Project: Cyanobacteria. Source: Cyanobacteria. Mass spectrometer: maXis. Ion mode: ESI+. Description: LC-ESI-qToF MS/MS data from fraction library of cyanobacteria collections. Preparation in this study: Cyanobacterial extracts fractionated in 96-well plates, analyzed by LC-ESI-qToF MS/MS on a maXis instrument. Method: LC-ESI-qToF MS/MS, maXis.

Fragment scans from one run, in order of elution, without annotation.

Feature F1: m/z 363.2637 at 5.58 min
m/z;Height
361.3058;83
361.2306;100
335.2199;60
333.1975;41
318.2273;41
317.2078;68
306.1693;32
286.2135;32
247.1261;67
207.0983;86
206.1282;47
166.1270;34
137.1377;34
95.0848;37

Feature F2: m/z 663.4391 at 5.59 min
m/z;Height
451.2435;18
369.1884;21
351.1833;74
335.2160;21
334.1782;27
333.1741;40
270.1108;16
269.1042;37
257.1041;42
251.0935;73
249.1159;17
239.0945;100
221.0837;90
213.0834;16

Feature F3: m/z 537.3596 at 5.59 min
m/z;Height
435.3036;14
425.1792;14
383.1373;22
371.0924;15
324.1514;28
323.1468;100
269.2329;19
269.1547;14
257.1004;19
194.0876;14
193.0839;19
154.0616;15
153.0550;13
121.0997;14

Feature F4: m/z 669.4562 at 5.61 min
m/z;Height
361.2335;10
359.2162;10
358.2041;29
357.2008;100
336.2246;12
335.2179;59
257.1118;13
247.1302;9
245.1114;10
229.1139;11
228.1070;19
227.1027;11
206.1246;15
145.0219;8

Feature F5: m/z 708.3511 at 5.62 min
m/z;Height
690.3139;13
679.3035;13
678.2987;39
677.3019;42
676.3001;100
658.2798;17
399.2086;11
332.1222;17
330.1234;68
310.1792;11
295.1505;11
294.1459;19
274.0660;12
174.0520;15

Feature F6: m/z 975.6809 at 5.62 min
m/z;Height
663.4119;40
546.3204;16
545.3115;18
533.3116;19
433.2247;19
352.1863;16
351.1834;70
334.1753;19
333.1717;89
269.1042;38
257.1035;20
251.0950;100
239.0947;57
221.0838;28

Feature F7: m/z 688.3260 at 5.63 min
m/z;Height
686.2824;74
686.2634;70
686.1896;80
685.3239;69
593.2780;77
536.2601;86
389.1423;83
384.1379;61
383.1434;67
335.2154;84
330.1244;92
316.0700;100
311.0964;73
173.0156;61

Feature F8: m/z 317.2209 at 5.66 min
m/z;Height
315.2284;58
315.1854;72
302.0905;47
299.2007;74
282.1205;46
280.1205;53
233.0833;76
204.1083;54
197.1129;56
161.1242;46
143.0824;46
135.0779;100
120.8937;52
86.0987;56

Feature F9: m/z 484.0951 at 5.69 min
m/z;Height
482.0795;100
450.0924;11
449.1068;8
448.1006;23
447.1011;17
446.1018;26
429.1920;7
411.1325;9
410.1286;11
396.1346;8
362.1371;8
337.2167;8
317.2410;8
277.2103;11

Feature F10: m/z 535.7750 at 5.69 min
m/z;Height
390.1442;28
389.1464;100
380.1426;13
373.1540;11
337.1107;10
333.1726;9
311.0989;14
307.1284;14
294.0996;9
293.0794;14
245.1126;9
204.0699;8
201.1254;8
110.0585;13

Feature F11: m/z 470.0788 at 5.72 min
m/z;Height
468.0647;100
435.0805;20
434.0817;20
432.0836;36
413.2975;15
388.2522;15
387.2507;15
351.1812;16
296.2292;20
295.2260;15
277.2139;38
260.2040;14
155.1038;24
110.1034;14

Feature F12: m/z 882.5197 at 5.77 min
m/z;Height
864.4662;50
573.4631;52
493.2599;45
363.1659;34
320.2154;38
310.1585;43
302.2123;33
286.2159;35
278.1719;89
277.2088;37
210.1253;35
200.1273;48
178.1198;100
110.0594;95

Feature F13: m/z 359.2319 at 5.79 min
m/z;Height
357.2045;11
317.2075;10
273.1449;12
271.1309;17
247.1291;10
245.1196;12
245.0813;14
233.1116;12
230.1250;100
229.0792;43
223.0615;14
199.0670;10
189.0886;20
109.0472;11

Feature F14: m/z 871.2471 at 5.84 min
m/z;Height
451.1012;4
450.0975;20
449.1021;17
448.1002;78
447.1054;16
446.1030;100
414.1223;3
413.1270;5
412.1234;18
411.1279;8
410.1257;34

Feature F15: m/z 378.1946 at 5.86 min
m/z;Height
363.1865;59
355.2321;80
352.1956;59
350.7486;64
338.2814;58
333.1708;100
299.6954;57
269.7560;65
236.0138;96
221.0784;60
177.0601;62
141.0129;60
139.1120;59
111.0832;57

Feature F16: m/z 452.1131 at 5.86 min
m/z;Height
450.0979;100
449.1019;40
415.1227;6
414.1208;21
413.1248;13
412.1235;27
411.1283;8

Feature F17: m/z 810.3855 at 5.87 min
m/z;Height
728.2977;27
727.2990;67
726.3067;78
725.3019;100
682.2743;36
680.2908;30
597.2407;26
595.2417;64
448.0953;26
390.2129;25
385.2329;32
380.1757;43
379.1872;25
378.1801;25

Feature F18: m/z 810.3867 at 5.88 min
m/z;Height
727.3013;53
726.3038;37
725.3030;100
680.2871;20
597.2378;21
595.2394;31
536.2005;14
533.2416;12
450.0985;16
448.0967;23
385.2343;17
383.2161;16
380.1760;18
378.1793;13

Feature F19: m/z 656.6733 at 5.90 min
m/z;Height
628.2873;23
626.2818;74
600.2917;18
426.0811;24
410.1096;25
409.1126;70
408.1157;100
407.1161;86
391.1306;19
390.1264;54
389.1262;57
371.1360;22
317.2094;24
286.1440;24

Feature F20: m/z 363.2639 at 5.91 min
m/z;Height
361.2353;60
361.1978;31
347.1311;25
283.2176;35
234.1430;100
187.1097;26
178.0546;25
159.0822;25
155.0614;25
144.9802;28
141.1263;30
135.1222;26
125.0119;50
105.0698;26

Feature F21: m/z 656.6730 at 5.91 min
m/z;Height
654.6542;19
628.2799;17
627.2845;22
626.2874;63
443.1910;16
426.1136;17
410.1148;17
409.1158;30
408.1150;100
407.1167;52
391.1131;20
390.1265;65
389.1290;19
317.2071;21

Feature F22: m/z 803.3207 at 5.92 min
m/z;Height
450.0957;15
449.1026;8
448.0978;42
446.1006;43
444.0583;7
412.1231;11
411.1297;7
410.1267;21
383.2153;9
381.1781;7
380.1789;51
379.1866;22
378.1786;100
377.2286;13

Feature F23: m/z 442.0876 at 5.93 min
m/z;Height
424.0796;15
412.0523;11
410.1245;100
408.1103;21
403.1174;11
389.1177;12
367.0192;9
363.2481;10
356.1310;13
236.0138;12
221.9389;10
175.0062;24
159.0582;9
119.0844;9

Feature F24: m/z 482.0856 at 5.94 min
m/z;Height
480.0503;100
479.2844;12
448.1004;16
447.1081;14
446.0976;30
444.0792;26
427.6969;12
411.1288;14
410.1234;11
338.1727;13
227.0351;11
208.0973;11
207.0970;25
143.0837;14

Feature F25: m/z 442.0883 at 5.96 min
m/z;Height
430.6504;29
414.0393;55
412.0414;33
410.1197;47
364.1065;28
356.1278;45
355.1339;100
311.0847;37
229.0462;33
220.0302;31
217.0175;32
175.1502;33
160.1279;31
145.0447;36

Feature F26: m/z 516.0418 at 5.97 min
m/z;Height
514.1533;15
514.0224;51
507.2498;12
483.0442;15
482.0413;58
481.0408;14
480.0472;100
479.0551;12
478.0474;48
443.0693;15
442.0698;56
440.9730;17
331.1657;12
327.2153;12

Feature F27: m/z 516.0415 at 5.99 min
m/z;Height
514.0267;56
483.0536;10
482.0401;32
481.0521;14
480.0443;100
479.0483;18
478.0455;77
477.9530;10
446.0573;10
442.0710;52
400.1451;8
344.1815;8
280.0674;9
229.0875;9

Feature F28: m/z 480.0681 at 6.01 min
m/z;Height
478.0468;100
477.0158;8
448.0973;27
447.1000;11
446.1029;45
445.0675;6
444.0668;32
442.0713;20
408.1060;16
408.0827;7
406.0923;17
200.1172;5
134.9798;6
99.0138;6

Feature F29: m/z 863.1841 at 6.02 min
m/z;Height
861.5498;5
860.5413;10
859.5348;15
448.1163;5
447.0652;6
446.0644;26
445.0697;14
444.0670;100
443.0761;27
442.0710;96
412.1410;3

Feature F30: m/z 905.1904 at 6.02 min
m/z;Height
487.0757;15
486.0707;44
485.0806;21
484.0742;89
483.0765;14
482.0713;50
480.0460;39
450.1183;25
448.1078;27
446.0671;40
445.0713;25
444.0679;100
443.0740;22
442.0686;87

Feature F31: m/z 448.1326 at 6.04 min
m/z;Height
446.0644;100
445.0713;31
420.0075;8
418.0780;7
414.1583;21
414.1310;17
414.0316;10
413.1398;15
412.1324;18
408.0831;8
373.1728;7
354.2267;6
190.0273;6
155.0313;10

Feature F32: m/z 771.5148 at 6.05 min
m/z;Height
767.3539;31
599.7103;29
486.2733;29
484.0631;38
480.0504;43
478.0433;80
446.1041;39
444.0639;39
442.0741;35
318.2088;58
317.2081;100
309.2309;59
299.1609;31
239.1270;28

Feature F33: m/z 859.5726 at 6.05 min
m/z;Height
610.0089;7
446.0673;12
445.0675;10
444.0689;78
443.0704;22
442.0704;100
419.2345;8
412.1455;10
407.1158;6
402.0503;7
385.1358;6
375.6683;6
363.2484;7
220.9315;6

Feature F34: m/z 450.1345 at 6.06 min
m/z;Height
448.1138;100
447.0659;21
422.0022;15
421.0113;10
416.1457;13
414.1349;38
413.1454;22
412.1400;75
410.1138;9
376.1682;11
362.9668;10
334.9834;9
232.0306;18
215.0342;10

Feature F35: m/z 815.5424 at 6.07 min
m/z;Height
484.0759;53
483.0700;18
482.0758;100
480.0458;61
478.0483;41
448.0910;36
447.0809;18
446.0968;29
444.0839;29
416.1745;17
359.2187;76
352.2462;44
341.2104;20
231.0992;24

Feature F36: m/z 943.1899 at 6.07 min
m/z;Height
488.0681;8
487.0763;10
486.0733;48
485.0806;21
484.0756;100
483.0822;16
482.0783;73
480.0469;25
478.0469;11
450.0972;7
448.0992;29
447.1014;10
446.0988;35
444.0794;7

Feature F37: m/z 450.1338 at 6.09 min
m/z;Height
448.1072;70
448.0847;100
447.0881;40
416.1290;10
415.1413;9
414.1381;24
413.1491;13
412.1435;23
411.1180;5
410.2248;5
380.1295;9
373.1768;6
193.0076;6
142.0735;8

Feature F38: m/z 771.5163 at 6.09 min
m/z;Height
767.5175;18
752.4026;17
488.0634;15
446.0817;19
444.0854;34
429.2576;26
353.2526;26
352.2429;100
349.7014;14
317.2266;14
292.2353;16
278.1711;14
252.9240;14
165.1203;13

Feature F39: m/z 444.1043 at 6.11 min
m/z;Height
442.0718;100
441.7731;35
441.2661;38
425.0921;42
424.0857;32
412.1383;59
410.1180;30

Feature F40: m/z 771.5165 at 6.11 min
m/z;Height
732.2982;7
448.0816;10
446.0826;26
445.0943;14
444.0844;22
356.1465;10
353.2491;19
352.2443;100
349.2734;12
348.2885;9
278.1680;16
205.1658;8
169.0590;8
165.0880;11

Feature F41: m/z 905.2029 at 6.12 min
m/z;Height
486.0735;34
485.0775;13
484.0737;78
483.0789;22
482.0749;71
481.0477;11
480.0461;46
478.0475;18
448.0871;33
447.0885;24
446.0855;100
445.0860;21
444.0816;72
442.0703;14

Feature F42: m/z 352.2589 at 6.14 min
m/z;Height
335.2384;28
334.2350;43
311.1379;12
278.1731;49
269.1612;12
250.1418;26
238.1426;17
224.1232;20
209.1344;23
179.0837;12
166.0968;13
165.0870;100
154.1332;12
123.0767;12

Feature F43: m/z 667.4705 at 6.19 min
m/z;Height
440.2279;12
439.2346;21
371.2092;18
354.2016;18
353.2008;49
352.2445;32
337.2304;18
336.1935;13
335.1888;100
257.1068;39
250.1402;20
240.0986;13
239.0947;85
227.0940;14

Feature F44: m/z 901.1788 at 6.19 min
m/z;Height
482.0447;9
481.0532;11
480.0438;61
479.0512;16
478.0481;75
450.1152;46
449.1228;18
448.1180;100
446.0844;24
445.0815;8
444.0768;44
442.0710;59
414.1382;12
412.1413;40

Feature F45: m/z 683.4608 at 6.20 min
m/z;Height
681.3105;25
440.3107;38
439.3043;53
369.2469;26
367.2447;29
366.1153;24
353.2442;23
352.2427;100
258.1440;27
257.1404;41
251.1407;25
250.1413;49
239.1315;74
235.1295;35

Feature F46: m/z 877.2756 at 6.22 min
m/z;Height
453.1181;7
452.1146;31
451.1182;23
450.1163;100
449.1200;22
448.1178;83
446.0914;3
416.1339;6
415.1403;7
414.1384;28
413.1439;7
412.1406;34

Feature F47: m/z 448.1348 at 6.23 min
m/z;Height
446.1005;75
415.1410;18
414.1380;64
413.1446;11
412.1404;100
410.1240;20
371.1082;11
370.1063;25
369.1206;9
368.1118;40
367.1169;7
326.1080;9
198.0592;8
162.0872;9

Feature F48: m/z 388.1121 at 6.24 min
m/z;Height
385.2299;6
356.1016;4
355.1184;8
354.1168;43
354.0396;4
353.1235;24
352.1194;100
332.1699;3
317.1451;4
310.2068;4
309.2042;4
275.1127;3
143.0835;5
107.0817;3

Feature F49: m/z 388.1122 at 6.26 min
m/z;Height
386.0581;4
385.2400;6
363.0539;4
355.1240;8
354.1165;58
353.1231;27
352.1199;100
350.0610;4
334.1314;4
332.1203;4
318.6744;4
313.1469;4
225.0926;4
164.0631;4

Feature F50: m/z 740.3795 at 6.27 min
m/z;Height
724.3602;12
722.3429;18
448.1069;9
446.0893;13
431.1481;8
370.1058;23
368.1082;9
319.2206;18
316.1306;9
278.1385;19
276.1586;12
196.0947;40
178.0853;100
136.0745;13

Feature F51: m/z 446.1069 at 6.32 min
m/z;Height
444.0854;100
443.2892;8
418.0637;8
416.0739;7
412.1700;7
410.1191;8
369.0070;7
366.1245;8
356.2675;7
339.0133;9
334.2104;9
177.0677;8
157.1025;9
154.0417;9

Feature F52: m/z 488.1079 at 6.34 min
m/z;Height
486.0928;100
485.0978;9
453.1142;3
452.1121;9
451.1170;5
450.1135;41
449.1213;6
448.1132;4
416.1413;3
414.1376;6
412.1420;6

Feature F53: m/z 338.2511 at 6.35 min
m/z;Height
320.2270;7
319.2220;30
296.2539;7
261.2174;6
235.1295;7
221.1149;8
207.0970;8
195.1360;8
178.1262;16
177.1237;100
176.1136;7
166.0940;18
155.1067;7
128.1435;7

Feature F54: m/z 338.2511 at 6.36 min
m/z;Height
320.2293;6
319.2260;17
296.2563;11
291.1916;9
279.2331;9
273.1873;9
211.0593;7
207.1330;7
195.0999;16
183.0983;11
178.1267;18
177.1241;100
166.0953;22
165.0868;7

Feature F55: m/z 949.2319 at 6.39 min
m/z;Height
490.0872;10
489.0918;11
488.0895;44
487.0942;22
486.0909;100
485.0959;15
484.0932;67
482.0588;10
452.1147;13
450.1140;28
449.1196;8
448.1169;23
414.1374;10
412.1410;11

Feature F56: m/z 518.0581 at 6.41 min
m/z;Height
516.0396;32
515.2383;4
486.0558;7
485.0601;5
484.0578;38
483.0649;27
482.0601;100
481.0620;19
480.0634;99
466.0873;3
446.0814;4
401.0527;4
239.0867;3

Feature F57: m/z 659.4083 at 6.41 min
m/z;Height
367.1779;45
365.1384;7
350.1684;17
349.1670;100
333.1996;7
332.1575;6
331.1570;13
277.1416;7
267.0895;6
251.0923;6
250.0835;8
243.0886;7
227.1042;6
225.0814;14

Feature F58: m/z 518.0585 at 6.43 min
m/z;Height
516.0394;28
486.0543;5
485.0598;6
484.0573;48
483.0630;21
482.0610;100
481.0655;14
480.0639;79

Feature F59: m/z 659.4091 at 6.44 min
m/z;Height
368.1835;13
367.1778;49
350.1701;24
349.1673;100
333.1998;17
331.1573;14
249.0761;9
243.0892;11
241.0741;9
225.0786;12
211.0665;12
209.0878;8
193.0488;11
125.0954;9

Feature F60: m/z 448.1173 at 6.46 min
m/z;Height
446.1021;100
433.3246;15
416.1729;31
415.3273;9
415.1667;9
414.1542;23
373.0035;10
370.1203;11
368.1400;11
362.1554;8
294.2391;9
275.1990;8
224.0545;8
187.1084;8

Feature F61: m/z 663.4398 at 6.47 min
m/z;Height
661.4105;23
367.1790;63
357.2060;24
356.1892;28
355.1823;84
353.1996;43
351.1719;28
350.1707;25
349.1674;100
335.1902;32
333.1962;31
277.2182;25
267.0842;28
211.0652;25

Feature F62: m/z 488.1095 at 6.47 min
m/z;Height
486.0898;100
485.0600;38
452.1170;13
450.1138;54
449.0915;19
448.1340;13
448.0767;13
447.0853;14
442.1144;11
349.1702;24
335.1834;15
211.0687;15
209.1329;11
125.0939;16

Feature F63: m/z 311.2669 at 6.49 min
m/z;Height
309.2388;100
264.0945;13
245.0416;13
225.1583;16
201.0868;13
193.1250;12
168.0796;13
167.1005;14
151.1186;19
143.1049;13
142.1541;15
129.0674;14
125.0940;12
119.0951;14

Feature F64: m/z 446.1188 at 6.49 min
m/z;Height
444.0878;30
414.1614;100
413.1402;29
412.1446;31
377.1859;26
368.1328;45
366.3797;26
366.0907;78
364.1028;33
349.1581;28
211.0572;32
196.2087;32
196.0510;29
117.0664;33

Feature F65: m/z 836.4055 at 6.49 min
m/z;Height
834.3721;47
792.3580;43
707.3066;50
706.3151;59
665.2849;54
484.0485;50
478.0310;53
476.0301;100
446.0818;34
433.2335;45
384.2240;52
376.2506;51
375.2451;52
310.1729;60

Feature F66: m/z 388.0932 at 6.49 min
m/z;Height
386.0793;100
358.1294;6
356.1435;7
354.1314;15
353.1620;5
351.1618;4
349.2065;5
309.2603;5
301.1125;7
243.7441;4
164.1039;4
161.0611;5
158.0494;4
155.1057;4

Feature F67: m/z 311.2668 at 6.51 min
m/z;Height
309.2375;100
309.1245;26
293.2061;19
280.2638;18
247.0832;16
232.0369;26
213.0569;18
190.1754;14
183.1359;15
182.0655;16
171.0365;15
167.0901;16
166.1216;16
85.0859;15

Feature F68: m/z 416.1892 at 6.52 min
m/z;Height
414.2700;70
413.2713;73
399.1242;56
397.1090;44
383.0801;49
381.1989;59
380.1908;100
346.2188;48
344.2191;64
337.2348;60
336.1667;79
334.1615;55
325.1877;45
217.1992;44

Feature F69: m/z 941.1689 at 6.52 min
m/z;Height
486.0544;12
485.0603;13
484.0587;42
483.0638;21
482.0600;100
481.0662;13
480.0623;61
478.0299;6
448.0799;8
447.0872;11
446.0829;29
445.0884;11
444.0854;34
408.1064;5

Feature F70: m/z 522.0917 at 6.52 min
m/z;Height
520.2418;17
520.0719;100
520.0210;36
484.0997;16
484.0600;24
452.1543;16
446.0822;17
443.0649;15
303.0496;22
277.2201;17
153.0467;21
124.9983;17
103.0513;16
93.0693;17

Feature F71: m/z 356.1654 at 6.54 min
m/z;Height
354.1990;69
337.1810;91
307.3051;69
256.0956;78
250.0830;73
243.1942;100
235.1212;82
216.1796;89
179.0887;75
179.0354;76
167.0386;87
165.0024;93
137.1351;93
109.0221;67

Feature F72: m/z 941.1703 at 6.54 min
m/z;Height
486.0568;7
485.0639;8
484.0573;43
483.0642;18
482.0599;100
481.0638;15
480.0614;56
478.0367;7
449.0864;6
448.0823;18
447.0863;15
446.0841;61
445.0896;13
444.0861;48

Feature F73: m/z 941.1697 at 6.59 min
m/z;Height
486.0301;14
485.0328;10
484.0269;55
483.0273;23
482.0244;100
481.0234;19
480.0218;78
479.0138;6
478.0103;17
448.0494;21
447.0538;17
446.0506;75
445.0558;18
444.0530;74

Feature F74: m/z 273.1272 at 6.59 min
m/z;Height
271.2966;100
270.2948;54
232.0097;17
231.0342;22
224.0316;13
223.0310;37
222.0295;29
216.0609;10
215.0209;17
213.0275;16
199.9273;9
195.0470;9
194.0868;13
97.9826;11

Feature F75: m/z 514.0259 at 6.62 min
m/z;Height
512.0085;40
482.0583;42
481.3214;10
481.0576;13
481.0335;8
480.0572;84
479.0334;31
478.0286;100
476.0305;84
458.0643;12
444.0896;13
442.0711;11
289.9859;10
278.2118;10

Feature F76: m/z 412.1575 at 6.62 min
m/z;Height
381.1542;60
369.1046;53
353.1187;53
350.1032;53
311.2534;48
303.2228;100
267.1238;48
256.8894;56
249.0487;53
239.1731;49
231.0285;52
163.1211;50
158.0743;50
137.0094;58

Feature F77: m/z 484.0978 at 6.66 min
m/z;Height
482.0682;100
481.0502;9
480.0529;13
459.9984;9
458.0011;12
450.1108;18
449.1190;8
449.0864;7
448.0909;28
447.0884;19
446.0848;61
445.0882;15
444.0851;23
406.1043;15

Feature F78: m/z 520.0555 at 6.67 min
m/z;Height
518.3757;24
518.0378;44
517.3744;22
486.0424;14
485.0574;14
484.0569;43
483.0686;16
482.0582;100
481.0524;15
480.0583;37
480.0274;29
444.1000;25
439.2605;18
428.1031;17

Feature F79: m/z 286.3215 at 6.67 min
m/z;Height
284.2091;57
271.2405;87
269.2226;52
241.1902;59
231.1661;47
231.0858;54
217.1228;49
215.1740;54
189.0626;51
178.0833;50
161.1317;100
153.1239;57
133.1004;67
107.0723;54

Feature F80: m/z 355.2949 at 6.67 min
m/z;Height
353.2645;75
353.1972;75
337.1757;57
335.1505;54
305.2465;55
303.2260;61
277.1470;62
264.1297;58
244.2101;54
223.0813;70
183.9824;58
173.0700;67
163.1236;68
119.0819;100

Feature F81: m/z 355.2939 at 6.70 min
m/z;Height
353.2561;100
353.2023;96
330.2062;83
327.1501;64
293.0849;68
280.0504;57
277.1636;87
228.1513;68
219.0921;60
189.1625;57
173.1276;57
162.1337;60
146.0554;69
131.0898;57

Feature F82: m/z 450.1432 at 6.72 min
m/z;Height
448.1161;100
420.1088;10
376.1097;7
375.0645;7
374.2459;8
371.2508;10
364.6708;7
363.1294;6
344.1459;7
316.2981;7
313.1099;7
260.9951;6
188.1169;8
135.1172;11

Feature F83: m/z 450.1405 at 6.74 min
m/z;Height
448.1151;100
434.3687;11
414.1659;10
377.0557;15
375.0599;27
373.0630;11
372.2510;16
371.2558;23
369.8197;10
320.0861;10
230.1278;11
184.1336;11
179.9580;10
135.1167;12

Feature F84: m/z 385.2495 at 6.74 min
m/z;Height
383.1305;8
341.2077;11
327.2180;10
326.2173;21
325.2120;100
292.1248;9
275.1788;8
273.0964;12
258.1571;14
217.1316;8
217.0809;11
215.1410;8
198.0582;8
95.0496;8

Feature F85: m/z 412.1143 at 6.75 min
m/z;Height
410.1000;100
409.1042;34
374.1183;8
373.1280;6
372.1276;10
368.0836;7
367.0981;3
242.0667;3
240.0732;3
200.0585;11
199.0662;4
198.0614;8
162.0851;7
161.0918;4

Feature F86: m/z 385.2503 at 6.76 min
m/z;Height
328.0939;3
326.2172;17
325.2139;100
322.2716;5
258.1612;6
256.1424;3
217.1201;4
217.0822;4

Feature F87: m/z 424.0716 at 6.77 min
m/z;Height
422.0576;51
421.1026;11
393.2393;13
392.1105;46
391.1127;28
390.1120;100
388.0815;32
386.0811;40
354.1373;19
352.1006;12
350.1057;15
335.0716;12
253.0249;11
131.0829;13

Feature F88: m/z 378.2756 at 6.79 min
m/z;Height
376.2582;12
376.1554;17
376.0958;10
321.0663;13
320.0641;12
302.1010;10
290.1711;100
284.1053;10
278.1662;10
250.1385;19
249.1687;64
214.0895;10
164.0401;12
117.0707;12

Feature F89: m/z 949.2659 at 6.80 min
m/z;Height
490.1054;24
489.1107;14
488.1084;100
487.1141;18
486.1107;100
454.1277;3
453.1322;7
452.1305;25
451.1374;6
450.1338;37
416.1544;11
415.1599;4
414.1568;22

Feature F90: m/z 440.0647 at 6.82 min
m/z;Height
438.0519;20
405.0714;25
404.0694;77
403.0722;15
402.0714;100
400.0680;22
379.1829;15
360.0654;26
345.2402;24
307.0588;18
236.0591;21
235.1283;21
196.0459;30
194.0494;29

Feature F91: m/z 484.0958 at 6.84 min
m/z;Height
482.1499;5
482.0782;30
452.1293;27
451.1389;5
451.1040;4
450.1335;57
449.1048;14
448.1004;100
447.1055;26
446.1027;81
416.1571;8
414.1572;18
412.1477;6
378.1888;3
